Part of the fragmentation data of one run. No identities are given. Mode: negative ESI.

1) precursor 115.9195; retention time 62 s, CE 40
73.0284 : 2 | 99.9247 : 100 | 115.9196 : 52

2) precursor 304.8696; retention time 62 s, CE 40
60.0323 : 13 | 74.9526 : 50 | 85.9288 : 14 | 87.9241 : 44 | 94.9156 : 14 | 99.9245 : 26 | 101.9238 : 34 | 102.9474 : 23 | 103.9190 : 59 | 118.9424 : 100 | 130.9435 : 15 | 130.9826 : 49 | 146.9375 : 28 | 158.9775 : 73 | 159.8923 : 15 | 162.9326 : 77 | 173.8532 : 23 | 174.9552 : 31 | 191.8651 : 30 | 193.8793 : 15 | 198.2150 : 15 | 220.2148 : 16 | 224.8356 : 21 | 246.8104 : 35 | 247.8103 : 17 | 260.8789 : 38

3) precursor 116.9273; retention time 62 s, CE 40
99.9245 : 17 | 100.9246 : 1 | 116.9276 : 100

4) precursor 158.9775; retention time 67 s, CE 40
61.9870 : 1 | 70.9976 : 7 | 86.9925 : 15 | 102.9875 : 39 | 103.9886 : 2 | 114.9874 : 8 | 127.8694 : 1 | 130.9825 : 100 | 131.0118 : 1 | 131.9835 : 4 | 141.8675 : 1 | 158.9774 : 6

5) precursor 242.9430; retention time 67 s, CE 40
102.9699 : 1 | 118.9650 : 19 | 122.8937 : 1 | 134.8651 : 1 | 146.9601 : 83 | 174.9552 : 100 | 174.9996 : 1 | 218.8214 : 4 | 218.8478 : 2

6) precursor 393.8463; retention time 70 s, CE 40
99.9248 : 33 | 103.9190 : 27 | 146.9613 : 19 | 174.9552 : 28 | 183.2023 : 15 | 218.2627 : 100

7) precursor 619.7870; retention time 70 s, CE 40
114.0440 : 46 | 123.0515 : 43 | 146.9608 : 90 | 174.9564 : 100 | 184.7883 : 50 | 218.2592 : 95 | 388.9241 : 62

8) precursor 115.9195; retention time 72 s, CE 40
73.0283 : 2 | 99.9246 : 100 | 115.9196 : 73

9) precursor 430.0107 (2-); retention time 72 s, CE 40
60.7570 : 7 | 66.8593 : 6 | 74.5337 : 6 | 78.9578 : 100 | 80.7535 : 6 | 117.7559 : 7 | 174.9557 : 10 | 219.8994 : 35 | 274.3329 : 7 | 293.8873 : 8

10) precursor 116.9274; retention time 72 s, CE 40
99.9246 : 18 | 100.9246 : 1 | 116.9276 : 100

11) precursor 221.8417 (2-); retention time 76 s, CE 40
72.5444 : 4 | 73.0457 : 3 | 82.8184 : 3 | 87.9240 : 22 | 88.9684 : 4 | 90.9329 : 3 | 95.8359 : 4 | 97.2810 : 4 | 98.9722 : 4 | 99.9245 : 7 | 103.9189 : 47 | 104.9271 : 9 | 115.9193 : 8 | 118.8987 : 8 | 132.9581 : 9 | 134.8931 : 6 | 154.0623 : 5 | 170.7534 : 4 | 176.9050 : 5 | 176.9480 : 5 | 177.9120 : 8 | 221.8422 : 100 | 349.8243 : 4 | 372.5983 : 3

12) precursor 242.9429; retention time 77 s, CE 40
78.9577 : 16 | 116.9271 : 8 | 118.9652 : 20 | 122.8931 : 7 | 130.8765 : 6 | 134.8934 : 5 | 136.8904 : 5 | 138.9288 : 3 | 146.9600 : 80 | 152.9034 : 9 | 174.9551 : 100 | 196.8936 : 8 | 198.8108 : 3 | 226.2075 : 3

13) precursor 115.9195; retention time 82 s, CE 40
73.0283 : 1 | 99.9042 : 1 | 99.9246 : 100 | 100.9245 : 1 | 115.9196 : 62

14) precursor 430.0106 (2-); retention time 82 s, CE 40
73.6147 : 7 | 75.2731 : 7 | 78.9578 : 100 | 90.7628 : 7 | 101.2984 : 8 | 101.4903 : 7 | 110.8047 : 7 | 121.4682 : 6 | 179.0060 : 6 | 187.2928 : 7 | 191.1929 : 7 | 219.3965 : 27 | 219.4239 : 25 | 306.8298 : 7 | 341.7888 : 7 | 403.0097 : 7 | 426.7361 : 8

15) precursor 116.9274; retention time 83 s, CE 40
99.9246 : 18 | 100.9248 : 2 | 116.9276 : 100

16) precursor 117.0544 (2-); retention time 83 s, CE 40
99.9245 : 100 | 100.9246 : 9

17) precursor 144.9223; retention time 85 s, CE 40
76.0993 : 5 | 80.9351 : 5 | 99.9245 : 17 | 100.9326 : 18 | 115.9194 : 100 | 116.9190 : 8

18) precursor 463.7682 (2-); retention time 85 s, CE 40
97.5344 : 15 | 103.9183 : 19 | 168.1445 : 14 | 219.2667 : 27 | 219.2926 : 100 | 267.2324 : 35 | 283.8007 : 26

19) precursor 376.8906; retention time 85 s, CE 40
51.5642 : 18 | 53.2740 : 22 | 99.9244 : 68 | 218.3480 : 100 | 218.3752 : 86 | 232.1251 : 17 | 375.3847 : 20

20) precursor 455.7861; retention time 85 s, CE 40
50.8315 : 30 | 52.3212 : 28 | 83.8113 : 26 | 100.1970 : 27 | 103.9194 : 30 | 112.7310 : 23 | 197.4834 : 23 | 221.2847 : 100 | 263.8667 : 30 | 307.8576 : 30

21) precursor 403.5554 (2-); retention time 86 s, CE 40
63.9499 : 23 | 78.9579 : 100 | 83.4398 : 23 | 134.0461 : 27 | 141.8005 : 21 | 192.0191 : 32 | 221.7098 : 44 | 221.7364 : 67 | 267.2338 : 98

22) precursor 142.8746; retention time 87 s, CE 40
51.0820 : 5 | 75.0075 : 100 | 113.9252 : 11 | 114.9877 : 6

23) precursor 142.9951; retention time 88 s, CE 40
75.0075 : 100 | 114.9874 : 6 | 124.8574 : 2

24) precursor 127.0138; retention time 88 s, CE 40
99.0073 : 10 | 127.0135 : 100

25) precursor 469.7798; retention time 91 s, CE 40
50.8192 : 16 | 205.5754 : 19 | 219.7251 : 33 | 219.7516 : 100 | 224.5435 : 20 | 259.9840 : 19 | 283.8027 : 37 | 390.5654 : 22

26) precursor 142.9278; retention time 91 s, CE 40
64.9814 : 4 | 75.0075 : 100 | 114.9876 : 7 | 118.1336 : 4

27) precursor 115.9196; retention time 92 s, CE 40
73.0281 : 1 | 99.9247 : 100 | 115.9197 : 68

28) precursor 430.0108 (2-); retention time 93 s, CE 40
78.9578 : 100 | 144.2749 : 5 | 162.0431 : 5 | 219.9608 : 7 | 219.9862 : 28 | 265.6977 : 7 | 329.7351 : 5 | 376.4210 : 6 | 456.9701 : 5 | 781.0722 : 10

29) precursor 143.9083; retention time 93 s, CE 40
99.9243 : 13 | 100.9324 : 22 | 115.9195 : 100 | 138.1092 : 6

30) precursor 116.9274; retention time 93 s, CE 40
99.9246 : 17 | 100.9246 : 1 | 116.9276 : 100

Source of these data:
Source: Edwardsiella tarda
Instrument: Agilent 6470A
Medium: M9 minimal medium
Time: 5 h
Material: Bacterial cells
Treatment: exogenous L-arginine
Strain: ATCC 15947
Sample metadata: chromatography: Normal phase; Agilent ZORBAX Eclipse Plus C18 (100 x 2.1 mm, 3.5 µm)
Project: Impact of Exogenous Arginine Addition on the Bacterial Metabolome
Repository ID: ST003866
